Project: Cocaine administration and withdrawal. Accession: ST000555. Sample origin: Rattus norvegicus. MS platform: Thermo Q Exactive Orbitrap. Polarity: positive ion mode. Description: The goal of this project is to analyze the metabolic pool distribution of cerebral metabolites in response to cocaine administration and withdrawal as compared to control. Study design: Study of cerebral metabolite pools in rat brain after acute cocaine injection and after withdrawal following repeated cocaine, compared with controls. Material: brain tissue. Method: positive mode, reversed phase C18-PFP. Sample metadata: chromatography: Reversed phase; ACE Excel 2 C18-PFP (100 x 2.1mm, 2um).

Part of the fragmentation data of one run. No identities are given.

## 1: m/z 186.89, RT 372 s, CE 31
M/Z | Abundance
:--- | :---
170.14 | 2423
169.02 | 10000
167.99 | 3369
158.12 | 845
155.06 | 8608
154.11 | 1913
151.09 | 975
143.10 | 1101
141.09 | 954
140.09 | 940
129.17 | 4805
127.11 | 1266
123.06 | 915
111.15 | 2112

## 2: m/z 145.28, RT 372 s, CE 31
M/Z | Abundance
:--- | :---
127.05 | 4185
103.08 | 427
86.08 | 594
85.09 | 10000

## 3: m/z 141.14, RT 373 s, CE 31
M/Z | Abundance
:--- | :---
141.08 | 428
127.02 | 2654
123.09 | 407
109.04 | 10000
97.07 | 942
85.12 | 1506
84.08 | 5112

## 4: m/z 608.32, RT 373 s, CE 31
M/Z | Abundance
:--- | :---
591.26 | 10000
590.57 | 3662
589.31 | 565
559.61 | 946
558.89 | 515

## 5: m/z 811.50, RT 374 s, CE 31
M/Z | Abundance
:--- | :---
793.44 | 10000
792.06 | 661
775.19 | 540
734.42 | 361

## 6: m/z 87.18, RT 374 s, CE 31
M/Z | Abundance
:--- | :---
69.14 | 6167
57.15 | 1116
55.05 | 10000

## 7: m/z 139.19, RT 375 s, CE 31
M/Z | Abundance
:--- | :---
138.97 | 1213
125.10 | 1106
121.04 | 10000
107.05 | 6660

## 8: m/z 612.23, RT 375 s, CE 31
M/Z | Abundance
:--- | :---
595.25 | 5229
594.26 | 4578
593.22 | 8491
592.53 | 1076
578.63 | 430
577.44 | 5771
562.38 | 324
561.34 | 421
357.15 | 301
356.15 | 883
355.09 | 562
339.33 | 7808
313.27 | 10000
265.12 | 314

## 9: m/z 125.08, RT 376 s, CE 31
M/Z | Abundance
:--- | :---
125.00 | 927
107.03 | 10000
93.03 | 1015

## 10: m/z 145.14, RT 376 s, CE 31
M/Z | Abundance
:--- | :---
127.06 | 7705
103.07 | 515
101.06 | 380
99.15 | 922
86.15 | 651
85.10 | 10000

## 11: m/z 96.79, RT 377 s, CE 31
M/Z | Abundance
:--- | :---
96.54 | 1617
79.17 | 2700
69.10 | 10000
56.06 | 684
54.97 | 5449

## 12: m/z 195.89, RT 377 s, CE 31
M/Z | Abundance
:--- | :---
163.96 | 10000

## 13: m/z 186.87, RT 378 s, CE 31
M/Z | Abundance
:--- | :---
186.99 | 1069
170.04 | 1963
169.06 | 9248
168.13 | 4963
159.03 | 1014
158.11 | 1287
155.09 | 3748
153.95 | 10000
143.03 | 897
141.14 | 1385
140.13 | 1698
129.11 | 1749
126.14 | 1207
111.14 | 1458

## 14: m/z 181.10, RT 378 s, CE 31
M/Z | Abundance
:--- | :---
163.08 | 770
162.10 | 555
152.12 | 306
148.99 | 10000
135.18 | 1614
134.13 | 6118
133.16 | 3784
132.29 | 396

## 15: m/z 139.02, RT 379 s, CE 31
M/Z | Abundance
:--- | :---
138.99 | 1098
125.02 | 1090
121.09 | 10000
107.05 | 5557

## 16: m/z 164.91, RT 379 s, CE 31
M/Z | Abundance
:--- | :---
149.92 | 560
135.01 | 345
134.02 | 5703
133.02 | 7549
131.98 | 10000
118.06 | 2177

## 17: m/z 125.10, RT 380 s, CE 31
M/Z | Abundance
:--- | :---
125.00 | 939
107.02 | 10000
93.04 | 1022

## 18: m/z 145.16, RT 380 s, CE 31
M/Z | Abundance
:--- | :---
127.04 | 10000
103.15 | 397
99.08 | 1526
86.06 | 544
85.10 | 8667

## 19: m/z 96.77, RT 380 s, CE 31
M/Z | Abundance
:--- | :---
79.14 | 5181
69.02 | 10000
55.23 | 2671

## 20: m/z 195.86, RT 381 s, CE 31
M/Z | Abundance
:--- | :---
163.97 | 10000

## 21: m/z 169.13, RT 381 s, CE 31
M/Z | Abundance
:--- | :---
152.14 | 1190
151.09 | 10000
150.25 | 1178
141.14 | 3887
140.12 | 713
136.95 | 6318
126.09 | 300
125.12 | 333
123.14 | 1946
109.11 | 530
107.12 | 784

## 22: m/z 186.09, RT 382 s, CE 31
M/Z | Abundance
:--- | :---
169.04 | 4783
168.07 | 4683
167.07 | 10000
158.15 | 935
157.07 | 2455
153.98 | 5674
153.27 | 1964
149.19 | 783
143.08 | 786
140.18 | 1156
139.10 | 1385
126.11 | 1179
111.13 | 790
110.07 | 9058

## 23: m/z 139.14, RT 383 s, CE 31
M/Z | Abundance
:--- | :---
139.05 | 892
125.09 | 864
121.06 | 10000
107.06 | 4670

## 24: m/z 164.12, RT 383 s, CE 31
M/Z | Abundance
:--- | :---
149.86 | 509
133.96 | 5894
131.96 | 10000
117.93 | 2280
107.16 | 710

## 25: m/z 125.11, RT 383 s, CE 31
M/Z | Abundance
:--- | :---
125.01 | 955
107.12 | 10000
93.15 | 1127

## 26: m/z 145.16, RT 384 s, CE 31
M/Z | Abundance
:--- | :---
127.03 | 10000
103.17 | 446
99.18 | 1826
86.12 | 461
85.09 | 8823

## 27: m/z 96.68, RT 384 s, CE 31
M/Z | Abundance
:--- | :---
79.14 | 10000
78.17 | 366
69.14 | 6338
68.11 | 2339
67.40 | 458
55.31 | 2297

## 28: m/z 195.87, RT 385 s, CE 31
M/Z | Abundance
:--- | :---
164.04 | 10000

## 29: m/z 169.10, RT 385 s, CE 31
M/Z | Abundance
:--- | :---
152.17 | 918
151.10 | 10000
150.22 | 1338
141.10 | 4438
140.10 | 458
136.98 | 3943
126.08 | 300
125.05 | 365
123.12 | 1686
122.27 | 301
109.20 | 477
107.21 | 662

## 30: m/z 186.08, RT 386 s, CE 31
M/Z | Abundance
:--- | :---
170.12 | 1656
169.07 | 5635
168.20 | 5000
167.08 | 10000
158.12 | 860
157.05 | 2144
154.03 | 2935
153.00 | 928
151.00 | 1006
140.13 | 1090
139.12 | 1643
126.16 | 1138
123.24 | 1296
110.07 | 9038

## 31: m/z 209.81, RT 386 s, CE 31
M/Z | Abundance
:--- | :---
192.11 | 600
191.10 | 735
182.09 | 495
179.96 | 531
177.99 | 10000
176.93 | 771
167.09 | 1395
164.01 | 707
163.09 | 1223
139.12 | 1543

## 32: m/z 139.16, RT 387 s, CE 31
M/Z | Abundance
:--- | :---
139.03 | 722
125.08 | 754
121.08 | 10000
107.03 | 3315
95.13 | 467
83.16 | 450

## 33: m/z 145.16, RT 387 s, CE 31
M/Z | Abundance
:--- | :---
127.03 | 10000
103.13 | 380
99.12 | 1996
86.10 | 463
85.09 | 7632

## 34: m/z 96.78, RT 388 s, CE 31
M/Z | Abundance
:--- | :---
80.97 | 323
79.12 | 10000
78.41 | 1891
69.25 | 3801
68.22 | 898
67.33 | 426
55.22 | 1979

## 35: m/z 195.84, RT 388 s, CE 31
M/Z | Abundance
:--- | :---
164.07 | 10000

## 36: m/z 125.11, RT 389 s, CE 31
M/Z | Abundance
:--- | :---
125.08 | 1033
107.05 | 10000
93.06 | 1149

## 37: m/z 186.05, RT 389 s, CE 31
M/Z | Abundance
:--- | :---
169.98 | 3904
169.06 | 8467
168.24 | 6265
167.04 | 10000
156.98 | 2367
153.93 | 2988
152.96 | 1506
151.14 | 1420
143.02 | 1232
140.17 | 1223
139.18 | 1584
126.11 | 1028
123.22 | 1444
110.07 | 8037

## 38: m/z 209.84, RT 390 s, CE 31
M/Z | Abundance
:--- | :---
192.01 | 370
191.05 | 414
179.91 | 305
177.87 | 10000
167.10 | 912
164.10 | 710
163.04 | 882
139.06 | 895

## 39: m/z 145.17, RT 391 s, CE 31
M/Z | Abundance
:--- | :---
127.02 | 10000
103.19 | 369
99.09 | 2069
86.19 | 424
85.11 | 7163

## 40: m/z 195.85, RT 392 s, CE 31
M/Z | Abundance
:--- | :---
164.08 | 10000

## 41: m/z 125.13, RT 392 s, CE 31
M/Z | Abundance
:--- | :---
125.01 | 789
107.05 | 10000
93.06 | 800

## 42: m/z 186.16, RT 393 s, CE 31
M/Z | Abundance
:--- | :---
170.09 | 3896
169.04 | 10000
168.23 | 4807
167.06 | 7681
157.18 | 2091
154.06 | 2705
153.22 | 962
151.14 | 1355
142.98 | 1226
141.11 | 1287
140.13 | 1142
139.09 | 1765
123.17 | 2148
110.09 | 6489

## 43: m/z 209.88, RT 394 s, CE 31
M/Z | Abundance
:--- | :---
191.12 | 381
177.88 | 10000
167.06 | 728
164.07 | 523
163.05 | 763
139.07 | 691

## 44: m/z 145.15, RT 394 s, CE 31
M/Z | Abundance
:--- | :---
127.05 | 10000
103.20 | 328
99.15 | 2058
86.10 | 422
85.11 | 6357

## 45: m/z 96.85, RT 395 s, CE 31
M/Z | Abundance
:--- | :---
79.04 | 10000
69.09 | 1525
55.18 | 397

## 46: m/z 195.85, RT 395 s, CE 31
M/Z | Abundance
:--- | :---
164.03 | 10000

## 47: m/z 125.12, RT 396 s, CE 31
M/Z | Abundance
:--- | :---
125.08 | 1001
107.04 | 10000
93.06 | 1127

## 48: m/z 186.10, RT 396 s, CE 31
M/Z | Abundance
:--- | :---
170.00 | 5146
169.06 | 10000
168.24 | 6553
167.06 | 9751
158.12 | 908
157.04 | 2520
153.95 | 2230
153.20 | 1534
151.13 | 1779
143.08 | 1323
140.08 | 1304
139.13 | 1842
123.12 | 2150
110.09 | 6470

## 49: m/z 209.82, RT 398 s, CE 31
M/Z | Abundance
:--- | :---
192.07 | 382
190.97 | 329
177.89 | 10000
167.11 | 779
164.05 | 734
162.97 | 1252
139.03 | 667

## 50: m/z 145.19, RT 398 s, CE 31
M/Z | Abundance
:--- | :---
127.05 | 10000
103.15 | 354
99.06 | 1859
86.21 | 520
85.11 | 7119

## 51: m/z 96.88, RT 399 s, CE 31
M/Z | Abundance
:--- | :---
79.07 | 10000
69.27 | 1007
55.10 | 440

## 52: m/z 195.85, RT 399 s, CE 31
M/Z | Abundance
:--- | :---
164.10 | 10000

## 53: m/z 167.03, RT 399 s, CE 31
M/Z | Abundance
:--- | :---
150.12 | 718
149.06 | 5967
148.10 | 1003
139.11 | 2045
138.17 | 1543
136.07 | 570
134.97 | 10000
134.10 | 1212
125.19 | 908
124.11 | 618
123.11 | 1393
121.10 | 4526
120.10 | 2627
107.20 | 977

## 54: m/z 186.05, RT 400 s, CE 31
M/Z | Abundance
:--- | :---
169.99 | 5103
169.05 | 10000
168.17 | 5562
167.07 | 9878
157.05 | 3418
153.92 | 1858
153.02 | 1024
151.12 | 1466
149.15 | 875
143.01 | 1078
140.20 | 1300
139.20 | 1932
123.23 | 2057
110.11 | 7017

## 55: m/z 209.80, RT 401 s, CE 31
M/Z | Abundance
:--- | :---
192.06 | 353
191.21 | 476
177.90 | 10000
167.09 | 880
164.08 | 637
163.02 | 1440
139.14 | 880

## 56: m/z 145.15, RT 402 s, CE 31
M/Z | Abundance
:--- | :---
127.05 | 10000
103.10 | 397
99.08 | 2009
86.17 | 533
85.14 | 7329

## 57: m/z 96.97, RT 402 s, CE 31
M/Z | Abundance
:--- | :---
79.07 | 10000
69.18 | 654
68.21 | 306
55.14 | 634

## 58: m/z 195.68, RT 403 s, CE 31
M/Z | Abundance
:--- | :---
178.09 | 310
163.90 | 10000

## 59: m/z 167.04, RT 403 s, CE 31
M/Z | Abundance
:--- | :---
150.08 | 881
149.11 | 9097
148.16 | 2318
139.15 | 3606
138.05 | 1797
136.07 | 770
134.96 | 10000
133.98 | 1165
125.07 | 967
123.13 | 2333
121.06 | 5947
120.05 | 4529
107.03 | 1334
105.11 | 880

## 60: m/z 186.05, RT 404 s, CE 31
M/Z | Abundance
:--- | :---
170.06 | 6016
169.03 | 10000
168.17 | 5439
167.06 | 9917
158.11 | 927
157.17 | 2314
154.08 | 1514
153.14 | 1104
151.06 | 2067
142.92 | 1649
139.10 | 2313
123.10 | 2354
111.17 | 991
110.05 | 7124
